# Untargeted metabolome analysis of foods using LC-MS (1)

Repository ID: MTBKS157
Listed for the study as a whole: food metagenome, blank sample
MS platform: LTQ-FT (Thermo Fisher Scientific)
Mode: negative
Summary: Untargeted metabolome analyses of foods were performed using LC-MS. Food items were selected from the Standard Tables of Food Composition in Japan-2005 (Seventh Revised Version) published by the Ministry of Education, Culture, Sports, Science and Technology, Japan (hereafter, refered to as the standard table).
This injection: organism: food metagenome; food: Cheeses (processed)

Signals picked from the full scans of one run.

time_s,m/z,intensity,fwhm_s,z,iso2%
2337,864.465,1.4e5,11,1,12
2337,876.434,1.4e5,13,1,8
2337,852.486,1.1e5,19,1,9
2337,816.378,5.4e4,21,1,-
2337,489.273,5.0e4,12,1,-
2337,953.962,4.2e4,10,2,-
2337,552.452,2.7e4,40,-,-
2339,821.423,9.3e4,15,1,-
2339,931.514,2.8e4,15,-,-
2342,1249.739,1.3e5,13,1,32
2342,613.820,7.4e4,19,-,-
2342,424.959,3.8e4,13,-,-
2342,935.413,3.8e4,26,1,-
2342,1307.728,3.0e4,17,1,-
2342,1015.548,2.9e4,13,-,-
2342,502.221,2.7e4,15,-,-
2344,613.842,9.8e4,17,-,-
2344,690.567,9.8e4,13,-,-
2344,940.019,9.4e4,11,2,-
2344,517.719,7.7e4,23,-,-
2344,789.218,7.2e4,15,-,-
2344,552.458,6.5e4,13,-,-
2344,1231.553,5.9e4,19,1,-
2344,675.756,5.9e4,20,-,-
2344,563.839,5.5e4,25,-,-
2344,1120.624,5.4e4,37,-,-
2344,394.615,5.3e4,11,-,-
2344,630.328,5.1e4,22,-,-
2344,424.969,5.0e4,15,-,-
2344,1381.099,5.0e4,19,-,-
2344,1104.889,3.8e4,21,-,-
2344,502.236,3.7e4,13,-,-
2344,920.754,3.6e4,23,-,-
2344,966.134,3.1e4,22,-,-
2344,1348.939,3.0e4,17,-,-
2344,634.000,2.8e4,22,-,-
2344,630.251,2.8e4,20,1,-
2344,925.019,2.7e4,13,2,-
2346,126.062,9.2e4,15,-,-
2346,519.215,8.3e4,22,-,-
2346,715.329,6.1e4,25,-,-
2346,839.168,4.0e4,23,-,-
2346,518.466,3.8e4,20,-,-
2346,460.384,3.5e4,15,-,-
2346,671.966,2.9e4,22,-,-
2346,751.780,2.9e4,20,-,-
2346,775.387,2.8e4,19,-,-
2346,126.263,2.7e4,22,-,-
2346,1232.115,2.6e4,11,-,-
2346,1255.677,2.5e4,11,2,-
2348,630.280,1.6e5,22,1,16
2348,630.270,1.3e5,22,1,8
2348,630.274,9.6e4,18,1,12
2348,1261.524,7.4e4,17,1,23
2348,630.323,6.6e4,22,-,-
2348,1246.614,6.5e4,15,2,-
2348,630.339,3.9e4,22,-,-
2348,1262.112,3.7e4,13,-,-
2348,424.979,3.4e4,15,-,-
2348,630.349,3.4e4,22,1,-
2348,1261.668,2.9e4,18,-,-
2348,630.354,2.8e4,22,1,-
2348,460.393,2.7e4,13,-,-
2348,630.363,2.7e4,22,1,-
2351,613.852,6.5e4,19,-,-
2351,690.584,6.2e4,21,-,-
2351,1382.671,5.4e4,18,1,32
2351,789.235,4.5e4,23,-,-
2351,552.468,4.2e4,23,-,-
2351,588.290,2.7e4,18,-,-
2353,1271.650,3.6e4,10,1,-
2354,1001.473,1.3e5,12,1,16
2354,517.216,1.3e5,18,1,-
2354,370.162,8.1e4,9,-,-
2354,690.573,6.0e4,8,-,-
2354,971.474,5.2e4,12,1,-
2354,652.283,4.3e4,14,-,-
2354,424.973,3.1e4,8,-,-
2354,394.620,3.0e4,8,-,-
2355,718.281,8.1e4,14,1,-
2355,615.301,7.9e4,14,-,-
2355,816.440,6.7e4,10,2,-
2355,572.295,4.6e4,16,-,-
2355,619.311,3.8e4,12,1,-
2355,690.830,3.3e4,11,2,-
2357,646.343,4.9e4,11,1,-
2357,1225.607,4.8e4,10,1,22
2358,573.290,1.1e5,11,1,-
2358,429.215,4.3e4,17,1,-
2358,659.760,3.3e4,11,2,-
2358,856.481,2.7e4,8,-,-
2360,1147.653,1.5e5,10,1,20
2360,562.190,8.4e4,14,-,-
2360,861.996,4.6e4,11,2,-
2362,975.476,1.5e5,12,1,10
2362,636.373,1.4e5,12,1,6
2362,864.460,9.4e4,12,2,-
2362,1090.630,6.5e4,12,1,-
2362,1143.541,4.9e4,17,-,-
2362,976.565,3.3e4,9,1,-
